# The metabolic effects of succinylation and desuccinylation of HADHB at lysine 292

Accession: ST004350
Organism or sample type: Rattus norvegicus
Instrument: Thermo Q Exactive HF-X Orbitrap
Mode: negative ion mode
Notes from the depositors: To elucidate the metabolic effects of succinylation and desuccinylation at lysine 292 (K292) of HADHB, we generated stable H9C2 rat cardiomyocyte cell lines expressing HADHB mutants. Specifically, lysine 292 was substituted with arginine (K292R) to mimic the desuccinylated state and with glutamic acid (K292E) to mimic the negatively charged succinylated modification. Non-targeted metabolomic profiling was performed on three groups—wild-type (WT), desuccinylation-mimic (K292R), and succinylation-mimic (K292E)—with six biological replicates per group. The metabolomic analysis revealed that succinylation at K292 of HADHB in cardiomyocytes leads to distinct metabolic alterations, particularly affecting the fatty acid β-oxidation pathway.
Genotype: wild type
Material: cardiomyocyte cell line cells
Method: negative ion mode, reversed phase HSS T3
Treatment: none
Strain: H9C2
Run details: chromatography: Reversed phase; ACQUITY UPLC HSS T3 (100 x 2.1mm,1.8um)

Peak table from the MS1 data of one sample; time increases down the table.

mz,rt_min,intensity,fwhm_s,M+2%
630.7247,0.82,1.6e6,4,-
490.7632,0.84,6.2e6,7,-
410.7606,0.84,5.9e6,6,-
306.8203,0.84,5.8e6,10,-
338.9364,0.84,4.9e6,4,-
171.0261,0.84,4.8e6,4,-
125.0000,0.84,4.8e6,8,-
606.6844,0.84,4.7e6,12,-
488.7663,0.84,4.0e6,10,-
354.7994,0.84,4.0e6,13,-
223.0189,0.84,3.5e6,3,-
316.8715,0.84,3.5e6,5,-
396.8933,0.84,3.1e6,4,-
456.6860,0.84,2.6e6,13,-
262.8990,0.84,2.3e6,7,-
624.6472,0.84,2.1e6,6,-
374.8263,0.84,2.0e6,4,-
496.6525,0.84,1.9e6,5,-
666.6413,0.84,1.8e6,4,-
126.9965,0.84,1.8e6,6,-
552.7183,0.84,1.7e6,4,-
366.7548,0.84,1.7e6,16,-
286.9441,0.84,1.5e6,4,-
238.8800,0.84,1.3e6,7,-
318.9347,0.84,1.3e6,10,-
296.8383,0.85,4.9e6,11,-
610.6738,0.85,3.3e6,10,-
820.4584,0.85,3.3e6,13,-
426.7352,0.85,3.0e6,3,-
424.7361,0.85,2.9e6,7,-
422.7385,0.85,2.6e6,7,-
238.9276,0.85,2.5e6,11,-
296.8862,0.85,2.4e6,9,-
352.8480,0.85,2.3e6,9,-
178.9243,0.85,1.6e6,10,-
141.0091,0.85,1.6e6,4,-
566.6832,0.85,1.6e6,4,-
548.7235,0.86,4.4e6,7,-
520.6047,0.86,3.9e6,6,-
96.9865,0.86,3.5e6,12,-
381.7363,0.86,2.1e6,10,-
525.6333,0.86,2.0e6,7,-
250.8432,0.86,1.6e6,9,-
582.6396,0.87,6.5e6,13,-
528.6590,0.87,6.1e6,10,-
602.5880,0.87,5.0e6,7,-
392.7998,0.87,2.8e6,8,-
834.4348,0.87,2.6e6,7,-
580.6430,0.87,2.5e6,13,-
786.4476,0.87,1.9e6,6,-
464.6892,0.87,1.3e6,4,-
228.8599,0.87,1.2e6,6,-
464.7207,0.89,5.6e6,11,-
485.6658,0.89,4.9e6,7,-
117.0179,0.89,3.3e6,7,-
444.7209,0.89,2.3e6,5,-
631.5673,0.89,2.3e6,13,-
367.7510,0.89,2.3e6,4,-
632.5653,0.89,2.0e6,7,-
691.5228,0.89,1.7e6,10,-
339.7690,0.89,1.7e6,3,-
579.5930,0.89,1.6e6,10,-
93.1618,0.89,1.3e6,4,-
644.5785,0.90,3.6e6,11,-
516.6425,0.90,3.0e6,13,-
581.5905,0.90,2.8e6,12,-
92.6924,0.90,1.7e6,5,-
726.4904,0.90,1.6e6,4,-
748.4820,0.90,1.6e6,4,-
480.6970,0.90,1.6e6,8,-
564.6251,0.90,1.5e6,3,-
406.7351,0.90,1.5e6,8,-
531.6156,0.90,1.5e6,6,-
156.9310,0.90,1.4e6,17,-
354.8215,0.90,1.4e6,11,-
450.6643,0.90,1.3e6,4,-
601.5830,0.91,2.7e6,3,-
719.4991,0.91,2.6e6,13,-
582.5930,0.91,1.8e6,4,-
357.8388,0.91,1.5e6,10,-
408.7165,0.91,1.4e6,7,-
368.7756,0.94,2.5e6,12,-
492.7637,0.95,6.0e6,4,-
318.8854,0.95,5.8e6,3,-
200.9717,0.95,4.6e6,3,-
514.8089,0.95,4.1e6,3,-
117.9745,0.95,3.7e6,11,-
456.8510,0.95,3.6e6,3,-
119.9718,0.95,1.5e6,8,-
396.8936,0.96,6.8e6,3,-
179.0547,0.96,6.4e6,3,-
258.9135,0.96,5.3e6,3,-
176.0088,0.96,5.0e6,4,-
203.0199,0.96,5.0e6,4,-
255.2319,0.96,4.5e6,3,-
101.0232,0.96,3.8e6,4,-
242.0793,0.96,3.3e6,3,-
260.9763,0.96,3.0e6,4,-
103.0389,0.96,1.6e6,8,-
112.0504,0.96,1.6e6,3,-
205.0160,0.96,1.5e6,4,-
154.0610,0.96,1.4e6,10,-
104.0341,0.97,4.4e6,5,-
183.9618,0.97,3.8e6,6,-
126.0023,0.97,2.2e6,4,-
102.0547,0.99,4.8e6,4,-
174.0870,0.99,3.9e6,3,-
158.8455,0.99,3.8e6,5,-
140.0106,0.99,3.7e6,12,-
168.0422,0.99,3.7e6,7,-
131.0813,0.99,3.1e6,3,-
181.0373,0.99,2.7e6,4,-
357.0487,0.99,2.4e6,4,-
166.0378,0.99,2.4e6,5,-
412.9628,0.99,2.3e6,5,-
243.9651,0.99,2.2e6,4,-
239.9246,0.99,2.2e6,10,-
161.0442,0.99,1.7e6,12,-
227.9822,0.99,1.6e6,6,-
128.9769,0.99,1.5e6,8,-
79.9563,0.99,1.4e6,4,-
297.8817,0.99,1.4e6,8,-
217.0478,0.99,1.3e6,4,-
355.8416,0.99,1.3e6,4,-
129.0373,0.99,1.3e6,4,-
210.8297,0.99,1.2e6,6,-
301.9235,0.99,1.2e6,4,-
386.7608,1.00,6.2e6,8,-
384.7161,1.00,6.0e6,8,-
218.1030,1.00,5.1e6,5,-
468.6985,1.00,3.3e6,8,-
346.7736,1.00,3.3e6,10,-
226.8153,1.00,2.9e6,7,-
266.0037,1.00,2.4e6,3,-
526.6571,1.00,2.4e6,5,-
470.6939,1.00,2.1e6,8,-
258.0554,1.00,2.1e6,6,-
448.7600,1.00,2.0e6,9,-
452.7565,1.00,1.8e6,8,-
189.9881,1.00,1.5e6,4,-
530.6957,1.00,1.5e6,8,-
138.9134,1.00,1.5e6,8,-
414.7824,1.00,1.5e6,8,-
444.7203,1.00,1.5e6,7,-
228.8604,1.00,1.3e6,8,-
472.6925,1.00,1.3e6,7,-
170.8543,1.00,8.3e5,3,-
248.8621,1.01,4.7e6,10,-
250.8589,1.01,4.6e6,9,-
135.0289,1.01,3.8e6,4,-
136.9165,1.01,3.8e6,10,-
170.9010,1.01,3.2e6,9,-
216.8804,1.01,2.9e6,8,-
288.8162,1.01,2.7e6,11,-
448.7142,1.01,2.5e6,5,-
348.7714,1.01,2.0e6,8,-
406.7299,1.01,1.8e6,7,-
290.8128,1.01,1.4e6,3,-
402.7368,1.01,1.3e6,7,-
172.8982,1.01,1.2e6,8,-
168.9429,1.01,1.2e6,6,-
462.6423,1.01,1.2e6,5,-
197.0216,1.02,4.0e6,10,-
286.8189,1.02,2.9e6,7,-
404.7321,1.02,2.7e6,7,-
344.7785,1.02,2.4e6,8,-
586.6142,1.02,1.5e6,4,-
532.6962,1.02,1.2e6,6,-
520.6048,1.02,1.1e6,4,-
404.6843,1.02,1.1e6,6,-
199.0184,1.04,1.4e6,9,-
193.8148,1.04,1.1e6,8,-
212.8738,1.04,8.6e5,5,-
201.8008,1.05,2.3e6,8,-
334.7948,1.05,1.9e6,7,-
302.0654,1.05,8.5e5,4,-
155.8643,1.06,2.0e6,8,-
528.6541,1.06,1.3e6,7,-
414.7342,1.06,7.1e5,4,-
153.8676,1.07,2.8e6,9,-
484.6692,1.07,1.3e6,5,-
230.8571,1.07,9.4e5,8,-
472.7396,1.09,2.2e6,9,-
290.8608,1.09,8.5e5,5,-
334.8411,1.10,6.3e6,10,-
392.8001,1.10,5.0e6,10,-
283.0502,1.10,4.2e6,5,-
450.7585,1.10,3.3e6,8,-
96.9805,1.10,2.2e6,5,-
231.0446,1.10,2.1e6,5,-
508.7170,1.10,1.9e6,8,-
394.7971,1.10,1.6e6,8,-
350.8152,1.10,1.0e6,6,-
276.8828,1.11,5.5e6,6,-
390.8020,1.11,5.2e6,9,-
452.8032,1.11,3.3e6,4,-
454.8005,1.11,3.1e6,2,-
396.8421,1.11,3.1e6,3,-
106.9796,1.11,2.0e6,14,-
348.8192,1.11,2.0e6,5,-
